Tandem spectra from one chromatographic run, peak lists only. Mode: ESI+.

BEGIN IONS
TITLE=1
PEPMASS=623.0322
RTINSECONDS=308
289.9284 6
331.9417 8
351.9480 7
393.9627 19
413.9689 11
415.9653 8
455.9822 14
457.9787 4
475.9907 17
477.9843 29
540.0034 74
541.0059 8
558.0150 28
559.0168 4
623.0323 100
END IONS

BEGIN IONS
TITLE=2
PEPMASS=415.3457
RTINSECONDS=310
70.0266 23
97.0432 4
107.0526 3
109.0696 2
113.0395 4
115.0553 100
116.0396 40
133.0692 9
135.0887 3
141.0375 5
147.0893 2
158.0559 5
159.0528 3
336.3160 3
361.3100 4
379.3210 9
380.3102 9
381.3127 2
397.3355 7
398.3212 8
399.3232 2
415.3452 4
END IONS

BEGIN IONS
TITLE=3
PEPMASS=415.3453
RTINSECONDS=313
70.0259 12
93.0350 4
113.0393 5
115.0556 100
116.0393 39
119.0553 5
133.0697 15
141.0390 5
145.0730 6
157.0742 5
158.0562 7
201.1428 5
339.1514 5
353.1978 7
361.3113 8
379.3219 12
380.3068 8
391.1729 5
397.3341 5
398.3238 10
413.2197 5
415.3474 7
END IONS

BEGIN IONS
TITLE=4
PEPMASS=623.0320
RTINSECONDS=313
289.9275 5
311.9337 4
331.9426 8
351.9490 4
393.9626 18
413.9698 12
415.9643 10
455.9810 13
457.9769 5
475.9885 19
477.9850 32
540.0035 88
541.0071 10
558.0147 27
623.0316 100
END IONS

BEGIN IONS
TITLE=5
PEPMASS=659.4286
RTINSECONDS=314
239.2178 5
240.2230 6
311.1860 8
313.2610 9
314.2652 10
323.1862 3
327.2181 31
328.2213 8
339.1521 7
339.1819 12
340.1841 3
341.1977 100
342.2013 24
343.2106 8
345.2269 5
347.1622 17
347.6628 5
355.1482 3
355.1770 4
357.1633 8
357.1908 7
369.1931 6
END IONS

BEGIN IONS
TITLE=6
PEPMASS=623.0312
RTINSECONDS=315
269.9222 4
289.9288 5
311.1847 9
327.2174 11
331.9419 9
351.9499 7
353.9471 4
393.9626 18
413.9697 11
415.9642 10
455.9818 16
457.9776 6
475.9890 16
477.9860 29
478.9844 4
540.0036 81
541.0064 8
558.0156 26
623.0320 100
END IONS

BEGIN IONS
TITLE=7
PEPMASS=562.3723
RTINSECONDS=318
72.9905 2
86.0611 2
104.0744 71
105.0361 1
105.0772 3
106.0794 1
107.0533 1
132.0734 28
133.0750 3
134.0766 1
178.0841 10
252.1269 2
327.2166 1
343.1841 1
562.3719 100
END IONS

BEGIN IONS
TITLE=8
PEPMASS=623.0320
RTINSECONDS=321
289.9278 5
331.9422 8
351.9505 6
393.9630 15
413.9703 11
415.9645 10
455.9817 17
457.9786 5
475.9897 15
477.9849 29
540.0038 74
541.0064 9
558.0142 25
623.0325 100
END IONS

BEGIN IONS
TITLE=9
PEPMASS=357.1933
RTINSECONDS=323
91.0190 15
93.0357 10
95.0145 11
105.0373 13
107.0532 11
131.0556 12
133.0717 17
143.0583 12
145.0728 18
157.0740 16
161.0701 14
161.1089 10
169.0774 22
171.0929 11
173.0725 11
227.0819 12
295.1503 11
310.1803 29
311.1812 10
355.1804 29
355.2127 53
357.1933 100
END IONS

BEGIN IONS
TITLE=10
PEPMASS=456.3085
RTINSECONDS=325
69.0310 2
81.0333 7
95.0512 7
109.0691 5
112.0436 2
121.0708 2
123.0869 13
137.1044 3
150.0317 3
168.0442 32
182.1304 3
196.1482 22
197.1514 3
208.1489 20
209.1528 3
250.1994 6
264.2160 17
265.2196 3
276.2172 8
332.2833 100
333.2863 22
334.2900 2
END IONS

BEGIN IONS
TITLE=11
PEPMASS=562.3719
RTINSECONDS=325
72.9917 1
86.0615 1
104.0742 62
105.0774 4
132.0733 22
133.0754 2
252.1281 1
366.1669 1
434.2334 3
562.3719 100
END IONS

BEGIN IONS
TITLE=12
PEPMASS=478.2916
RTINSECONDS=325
136.0452 4
146.9819 8
150.0618 3
204.1159 3
205.1254 2
218.1314 13
219.1381 4
272.1834 2
286.1985 3
334.1687 3
354.2662 77
355.2697 21
366.1682 2
403.2440 24
404.2495 15
405.2534 4
416.2525 3
418.2667 2
434.2330 4
435.2363 2
476.2742 2
478.2914 100
END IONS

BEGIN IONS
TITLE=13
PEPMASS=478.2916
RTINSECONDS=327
136.0459 5
145.0765 4
146.9824 11
218.1314 19
272.1817 4
352.2496 13
354.2665 95
355.2702 17
357.1591 4
403.2430 23
404.2482 14
412.2765 5
414.2842 7
415.2959 4
416.2523 23
417.2559 8
418.2654 31
419.2743 9
420.2686 5
439.2816 4
476.2766 15
478.2916 100
END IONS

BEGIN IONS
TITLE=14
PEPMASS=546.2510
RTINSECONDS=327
145.0730 1
448.2127 3
449.2137 1
450.2093 2
514.2240 1
546.2504 100
END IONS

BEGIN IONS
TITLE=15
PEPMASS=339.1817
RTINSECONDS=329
91.0207 2
93.0365 2
95.0515 2
105.0385 2
107.0535 4
109.0687 3
119.0546 1
131.0572 3
133.0733 4
135.0890 1
143.0581 3
145.0740 3
149.0688 2
149.1094 1
159.0591 1
161.0708 1
161.1118 1
171.0929 2
173.1063 1
181.0804 1
211.1288 1
339.1812 100
END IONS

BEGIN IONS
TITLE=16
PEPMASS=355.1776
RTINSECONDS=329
95.0160 7
105.0352 7
119.0551 8
121.0711 7
131.0578 7
133.0730 9
135.0889 6
145.0752 6
147.0146 6
147.0901 8
159.0920 8
160.0233 6
169.0755 5
203.0469 5
213.0661 5
213.1418 5
215.0482 6
215.0836 6
227.0848 6
296.2824 7
298.1410 12
355.1780 100
END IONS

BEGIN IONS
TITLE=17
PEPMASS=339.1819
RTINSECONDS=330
81.0333 2
91.0193 2
95.0474 2
105.0384 3
119.0538 2
131.0558 2
133.0716 3
143.0582 3
145.0745 5
147.0939 2
161.0693 2
161.1055 2
171.0905 2
173.1086 2
175.1242 2
179.0668 2
185.1083 2
189.1380 2
199.1268 2
211.1263 2
337.1649 2
339.1819 100
END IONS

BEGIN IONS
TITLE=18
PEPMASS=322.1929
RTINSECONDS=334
93.0355 4
95.0516 4
105.0372 6
107.0537 6
119.0546 6
121.0711 9
133.0721 4
145.0734 4
147.0488 3
147.0897 5
152.0405 5
159.0909 6
161.0470 11
161.1071 4
170.0530 6
171.0690 33
180.0750 100
189.0811 57
198.0872 6
275.1163 5
291.1113 4
322.1931 42
END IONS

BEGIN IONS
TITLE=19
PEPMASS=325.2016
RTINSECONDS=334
91.0193 2
93.0345 2
105.0371 6
107.0528 3
119.0556 2
121.0098 2
121.0703 3
131.0575 2
133.0722 3
140.9948 3
145.0738 3
159.0076 3
159.0903 3
161.0481 3
171.0692 6
180.0756 17
181.0773 4
182.0719 2
189.0816 12
225.0599 2
322.6945 4
325.2015 100
END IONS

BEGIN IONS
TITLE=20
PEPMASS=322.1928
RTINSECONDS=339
93.0358 7
95.0519 6
105.0370 7
107.0532 8
109.0681 4
119.0546 6
121.0706 11
133.0721 7
135.0872 6
145.0734 8
147.0496 5
147.0894 5
159.0912 6
161.0474 10
161.1062 6
170.0539 6
171.0693 29
180.0750 100
189.0812 74
198.0866 9
291.1135 5
322.1934 32
END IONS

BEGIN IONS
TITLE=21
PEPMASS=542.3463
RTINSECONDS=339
136.0451 6
146.9804 5
150.0632 3
206.1324 3
220.1471 3
345.2881 1
358.2977 54
359.3022 14
360.3125 3
407.2748 12
408.2834 10
409.2843 3
418.3219 57
419.3255 15
420.3304 3
467.2993 11
468.3053 7
469.3058 2
482.3235 58
483.3265 17
484.3259 5
542.3461 100
END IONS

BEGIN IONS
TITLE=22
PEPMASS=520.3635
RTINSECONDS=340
150.0314 3
168.0446 13
336.3149 100
337.3181 24
338.3202 3
460.3394 3
END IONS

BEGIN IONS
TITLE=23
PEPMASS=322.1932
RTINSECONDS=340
93.0359 8
95.0517 12
105.0371 12
107.0530 20
109.0696 7
119.0544 15
121.0716 12
133.0725 12
135.0883 8
145.0740 12
147.0900 14
149.0690 7
149.1057 11
159.0905 11
161.0469 8
161.1064 11
171.0689 29
173.1079 8
180.0753 100
189.0815 74
198.0870 11
322.1938 20
END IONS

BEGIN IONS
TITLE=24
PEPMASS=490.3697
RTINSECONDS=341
72.9904 1
86.0608 2
104.0744 69
105.0773 4
132.0730 23
133.0760 2
252.1280 1
313.2600 1
359.1801 1
490.3696 100
END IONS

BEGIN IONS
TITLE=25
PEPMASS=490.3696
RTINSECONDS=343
71.0468 3
83.0503 3
85.0652 4
95.0513 6
104.0744 64
105.0780 4
109.0694 5
123.0861 2
132.0736 20
133.0763 3
151.1208 2
221.2049 3
239.2190 34
240.2229 4
257.2311 8
275.2401 2
313.2605 61
314.2650 7
331.2723 4
432.2474 4
488.2729 7
490.3694 100
END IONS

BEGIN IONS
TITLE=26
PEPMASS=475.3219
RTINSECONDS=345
72.9905 15
84.9932 18
91.0041 18
95.0520 16
96.9961 17
97.0673 10
100.9902 18
127.0096 19
180.0743 9
239.2190 33
240.2243 11
257.2310 16
313.2617 100
314.2628 34
341.2599 9
359.1805 15
415.2370 22
416.2447 9
431.2059 11
473.2782 8
473.3197 11
475.3254 14
END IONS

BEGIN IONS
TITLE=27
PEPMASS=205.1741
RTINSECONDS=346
77.0023 6
79.0169 18
81.0326 23
91.0192 32
93.0356 81
94.0384 5
95.0161 5
95.0534 11
105.0371 24
107.0522 19
108.0584 4
109.0686 6
117.0374 3
119.0295 3
119.0553 9
121.0711 100
128.9966 3
130.0535 4
131.0541 3
135.0930 3
149.1053 9
203.0418 4
END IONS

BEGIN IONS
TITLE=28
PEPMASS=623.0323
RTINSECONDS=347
98.9503 4
154.9843 15
234.9582 7
252.9704 12
289.9292 6
325.2014 4
331.9433 7
351.9516 6
352.9352 4
393.9615 17
395.9609 4
413.9712 10
415.9655 9
455.9821 13
457.9777 4
475.9890 16
477.9848 30
540.0033 84
541.0081 7
558.0150 26
579.3021 4
623.0320 100
END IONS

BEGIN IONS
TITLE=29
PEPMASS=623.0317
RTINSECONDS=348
154.9849 10
234.9590 5
252.9702 11
289.9283 5
291.9254 4
325.2023 5
331.9420 10
351.9494 7
353.9456 5
393.9633 17
413.9685 13
415.9651 11
455.9823 14
457.9789 6
475.9902 18
477.9847 30
478.9843 4
540.0034 86
541.0077 10
558.0150 29
559.0190 4
623.0322 100
END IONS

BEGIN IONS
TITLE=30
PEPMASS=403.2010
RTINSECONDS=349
84.9923 11
121.0726 5
133.0734 5
145.0749 5
151.0481 6
154.0418 5
159.0935 5
175.0492 7
233.0594 11
251.1081 10
283.2490 6
329.1617 26
349.1894 6
359.1804 5
371.1726 100
372.1754 22
373.1864 9
387.2015 10
400.3322 9
401.2190 8
401.2535 5
403.2014 48
END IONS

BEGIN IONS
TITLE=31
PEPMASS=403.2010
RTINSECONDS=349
84.9925 100
85.9974 6
109.0680 3
144.0742 15
145.0761 3
157.0749 4
159.0928 4
169.0756 3
197.1107 3
239.2175 4
251.1107 4
283.2497 5
329.1607 5
341.2572 15
342.2603 7
349.1911 4
371.1734 29
372.1769 5
400.3344 67
401.2228 4
401.3372 33
403.2022 13
END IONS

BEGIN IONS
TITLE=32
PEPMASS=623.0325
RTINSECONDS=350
154.9841 4
252.9707 4
269.9209 4
289.9295 5
291.9249 4
331.9412 10
351.9478 7
353.9448 4
393.9633 17
413.9691 11
415.9648 10
455.9820 16
457.9772 4
475.9886 19
477.9865 33
540.0042 82
541.0076 9
558.0150 27
623.0316 100
END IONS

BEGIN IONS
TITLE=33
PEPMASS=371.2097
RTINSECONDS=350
93.0356 3
105.0369 4
109.0337 2
117.0380 3
119.0531 4
121.0712 4
124.9905 34
131.0554 3
157.0761 3
161.0710 3
173.1066 3
187.1241 3
199.0876 3
209.1114 3
269.1704 13
270.1751 4
296.3180 3
329.2339 8
330.2357 3
357.1646 3
369.1938 38
371.2093 100
END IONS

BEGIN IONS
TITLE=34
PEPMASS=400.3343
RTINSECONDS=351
84.9926 100
85.0653 1
85.9963 4
93.0350 1
95.0511 2
107.0532 2
109.0691 2
119.0540 1
129.0491 1
133.0723 1
144.0749 14
145.0754 2
147.0912 1
151.0864 1
157.0757 1
159.0909 1
239.2195 6
257.2316 1
339.2192 2
341.2580 19
342.2612 3
400.3340 78
END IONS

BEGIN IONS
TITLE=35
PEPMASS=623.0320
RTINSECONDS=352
289.9301 4
325.2033 4
331.9425 8
351.9485 7
393.9620 17
395.9587 4
413.9693 12
415.9659 11
455.9826 17
457.9766 5
475.9891 16
477.9846 28
540.0032 82
541.0077 9
558.0147 27
623.0317 100
END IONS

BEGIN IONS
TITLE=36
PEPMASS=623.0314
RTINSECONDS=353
289.9286 5
331.9418 7
351.9487 5
393.9623 16
413.9706 13
415.9643 11
455.9810 15
457.9767 6
475.9889 17
477.9852 31
540.0041 77
541.0074 8
558.0139 27
623.0315 100
END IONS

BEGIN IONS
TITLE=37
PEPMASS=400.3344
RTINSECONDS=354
81.0331 2
84.9927 100
85.9943 3
91.0210 2
95.0153 2
95.0501 2
105.0369 6
109.0314 2
109.0702 5
119.0551 3
143.0574 2
144.0745 12
145.0747 3
159.0882 2
173.1119 2
175.0836 2
197.1108 3
201.1422 2
239.2190 6
341.2580 18
398.2606 5
400.3339 64
END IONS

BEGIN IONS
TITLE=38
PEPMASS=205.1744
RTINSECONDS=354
77.0014 10
79.0181 25
81.0330 29
91.0196 40
93.0357 85
94.0407 5
95.0515 18
103.0193 5
105.0368 41
106.0430 5
107.0533 94
109.0692 25
119.0568 10
121.0710 100
122.0739 6
123.0867 21
135.0889 20
145.0739 5
147.0901 10
149.1046 75
163.1195 6
205.1766 6
END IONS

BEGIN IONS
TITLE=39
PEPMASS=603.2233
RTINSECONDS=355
119.0541 7
121.0714 7
133.0712 9
182.0343 8
483.2073 8
498.2006 66
499.2058 70
500.2108 25
501.2215 10
516.2072 8
517.2069 7
520.2090 9
526.1993 22
527.2041 73
528.2089 51
529.1799 9
529.2110 11
543.2013 12
544.2071 14
545.2146 9
601.3546 8
603.2228 100
END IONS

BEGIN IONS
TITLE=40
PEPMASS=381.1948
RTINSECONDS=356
93.0366 2
105.0379 2
107.0528 2
119.0552 2
121.0707 3
131.0560 2
133.0738 1
145.0754 2
157.0745 3
159.0925 2
161.0702 3
161.1065 2
169.0776 2
171.0941 2
177.0680 2
197.1099 2
321.1695 15
322.1753 3
323.1850 2
339.1832 5
340.1877 2
381.1946 100
END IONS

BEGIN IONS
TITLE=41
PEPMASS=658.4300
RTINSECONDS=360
104.0747 38
132.0731 17
159.0922 8
252.1272 45
253.1283 9
314.0895 26
325.2000 12
339.1827 33
340.1865 12
341.1957 36
343.1471 7
343.2126 19
355.1758 12
355.2130 17
357.1951 10
359.2468 11
369.1930 9
372.2466 17
373.1902 7
655.3898 17
656.4098 15
658.4294 100
END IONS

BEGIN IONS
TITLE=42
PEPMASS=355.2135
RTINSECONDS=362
91.0198 2
95.0501 2
107.0548 2
119.0563 2
131.0574 3
133.0729 4
135.0514 4
135.0882 2
145.0720 3
147.0882 3
149.0697 2
157.0736 3
159.0902 2
165.0448 3
166.0538 2
171.0918 5
173.1055 2
183.0910 2
243.0404 2
293.1710 2
312.3146 16
355.2145 100
END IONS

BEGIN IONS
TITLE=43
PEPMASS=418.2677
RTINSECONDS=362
109.0171 1
136.0449 3
137.0509 1
150.0625 8
151.0690 1
155.9844 1
171.0084 2
198.0355 2
204.1142 1
205.1232 1
212.0517 2
218.1319 24
219.1378 7
281.1306 1
286.1996 4
287.2035 1
354.2662 46
355.2692 10
356.2731 1
403.2426 5
404.2477 1
418.2676 100
END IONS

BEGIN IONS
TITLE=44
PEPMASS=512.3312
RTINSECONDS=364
71.0464 6
75.0066 15
85.0651 15
88.0042 42
98.9507 100
99.0827 4
106.0174 36
139.9834 4
141.1362 6
154.9842 74
155.1526 6
155.9879 3
167.9806 6
169.1692 4
172.9972 44
185.9936 17
210.0309 5
327.3135 40
328.3181 10
407.2841 14
425.2965 37
426.2980 10
END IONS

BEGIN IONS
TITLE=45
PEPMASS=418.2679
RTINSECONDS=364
105.0388 2
136.0441 3
137.0500 2
150.0631 7
154.0438 2
155.9813 2
175.0912 2
198.0333 4
218.1322 21
219.1379 5
281.1230 2
286.1991 4
339.1494 2
354.2664 55
355.2683 11
356.2708 3
357.1602 5
358.1616 2
371.1794 3
375.1706 3
403.2427 5
418.2675 100
END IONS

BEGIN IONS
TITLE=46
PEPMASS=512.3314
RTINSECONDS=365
71.0469 9
75.0062 17
85.0656 15
88.0043 39
98.9505 100
99.0827 3
106.0176 28
154.9841 69
155.9885 3
167.9807 3
172.9971 37
185.9929 18
306.3013 9
324.3163 5
327.3147 30
328.3183 8
338.2941 6
402.2518 12
407.2852 10
425.2958 29
426.2992 5
478.3241 5
END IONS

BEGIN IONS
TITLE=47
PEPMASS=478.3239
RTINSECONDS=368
96.0469 43
114.0601 17
145.0722 10
171.0957 9
184.0424 11
194.0368 22
195.0395 7
197.1138 6
250.0657 8
306.3017 100
307.3033 26
324.3150 56
325.3222 18
341.1671 6
404.2852 27
418.3271 10
422.2956 8
460.3106 9
461.3160 7
475.2878 14
476.2976 10
478.3210 39
END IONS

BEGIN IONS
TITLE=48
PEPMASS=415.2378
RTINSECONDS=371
95.0524 2
105.0383 2
109.0688 2
131.0564 2
133.0715 4
145.0737 2
147.0909 3
157.0759 3
159.0908 3
165.0676 3
169.0785 2
197.1119 2
339.1544 2
355.2140 42
356.2150 8
357.1605 3
357.2230 2
371.1785 2
379.3277 2
385.1875 4
397.3422 4
415.2374 100
END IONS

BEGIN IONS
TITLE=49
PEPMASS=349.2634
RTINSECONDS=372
95.0514 2
105.0368 2
107.0530 3
109.0328 6
119.0544 3
121.0705 4
123.0506 21
133.0715 3
135.0517 4
137.0674 2
145.0744 3
147.0897 4
159.0911 3
171.0928 2
179.1196 100
180.1234 9
193.1375 3
195.0811 4
293.1967 15
294.2023 3
331.2520 3
349.2634 31
END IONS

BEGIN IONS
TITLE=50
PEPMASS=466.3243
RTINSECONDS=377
84.0450 2
98.9506 2
141.9991 1
154.9844 5
294.3019 100
295.3053 25
296.3094 2
312.3137 26
313.3172 6
392.2842 6
393.2874 1
448.3120 7
449.3160 2
466.3237 9
END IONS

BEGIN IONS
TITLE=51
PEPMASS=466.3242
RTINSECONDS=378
84.0451 2
98.9510 2
154.9847 6
294.3015 100
295.3056 25
296.3094 3
312.3135 24
313.3172 6
392.2848 6
448.3126 6
449.3164 2
466.3243 10
END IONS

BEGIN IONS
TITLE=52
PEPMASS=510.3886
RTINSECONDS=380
86.0610 10
104.0742 100
105.0773 6
124.9699 22
166.0375 3
184.0502 82
185.0532 5
492.3781 1
510.3880 79
END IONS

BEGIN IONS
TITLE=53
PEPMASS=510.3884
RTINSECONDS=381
86.0609 14
98.9505 1
104.0742 100
105.0776 6
124.9699 23
166.0379 4
181.0024 2
184.0505 80
185.0537 5
240.0824 1
492.3783 1
508.3732 2
510.3883 56
END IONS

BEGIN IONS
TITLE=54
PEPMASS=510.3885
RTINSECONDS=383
86.0610 11
87.0635 1
98.9483 2
102.0586 3
104.0741 100
105.0776 7
124.9702 19
133.0723 1
154.9827 1
157.0782 1
166.0381 3
171.0912 1
177.0662 2
181.0006 1
184.0504 88
185.0536 2
195.0801 1
240.0800 2
431.2073 1
492.3766 1
508.3759 3
510.3887 64
END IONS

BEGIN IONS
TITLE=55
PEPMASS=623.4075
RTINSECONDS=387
215.1227 1
323.1863 100
324.1896 23
325.1935 3
341.1978 21
342.2008 5
540.0038 2
END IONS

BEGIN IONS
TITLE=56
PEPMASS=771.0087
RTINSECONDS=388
184.0509 8
215.1234 31
283.1911 38
301.2028 12
357.1628 10
375.1758 12
445.2623 14
445.7635 8
470.2888 13
470.7916 7
471.2934 8
479.2951 46
479.7958 29
480.2986 10
488.3004 21
488.8004 14
620.3987 100
620.9001 88
621.4018 44
621.9038 13
639.3735 15
657.3828 9
END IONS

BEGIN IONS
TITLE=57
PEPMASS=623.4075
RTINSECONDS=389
323.1862 100
324.1896 21
325.1979 4
327.2164 1
331.9416 1
341.1977 20
342.2010 5
393.9619 2
413.9695 1
415.9660 1
455.9834 2
475.9894 2
477.9846 4
540.0043 11
541.0040 1
558.0166 3
END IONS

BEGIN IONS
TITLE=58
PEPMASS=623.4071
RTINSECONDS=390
289.9282 3
323.1859 100
324.1896 22
325.1995 8
327.2174 4
331.9428 5
341.1975 19
342.2007 5
351.9503 6
393.9620 13
395.9581 2
413.9699 6
415.9655 7
455.9828 10
457.9800 2
475.9891 12
477.9850 21
540.0040 56
541.0062 6
558.0149 16
END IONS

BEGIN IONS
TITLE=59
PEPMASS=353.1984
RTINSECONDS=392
105.0371 7
107.0545 9
121.0696 7
131.0564 12
133.0705 14
143.0558 9
145.0742 16
146.9860 6
147.0863 7
157.0735 8
159.0923 12
165.0649 9
171.0942 9
173.1098 7
174.0791 6
175.1279 6
187.1230 7
199.1259 9
309.1600 7
310.3343 9
327.1702 6
353.1977 100
END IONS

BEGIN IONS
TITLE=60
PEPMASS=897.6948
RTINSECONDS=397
75.0063 6
85.0663 7
93.0202 28
127.1181 4
133.0207 3
141.1395 2
169.1710 3
184.0492 4
225.2379 3
299.2797 7
317.2928 100
318.2979 20
319.2977 4
391.2739 54
392.2780 14
395.3072 6
428.3670 3
450.3502 36
451.3521 7
471.3235 14
472.3274 4
487.2916 3
END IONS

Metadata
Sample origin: Sarcophyton glaucum
Acquired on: maXis
Setting: Turtle Cove
Extract: dichloromethane-methanol (1:1)
Material: soft coral crude extract
Strain: S. glaucum clade D
Method: C18 reverse phase, ESI positive, maXis
Latitude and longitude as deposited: 7.08 N, 134.26 E
Data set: Sarcophyton coral samples from Palau
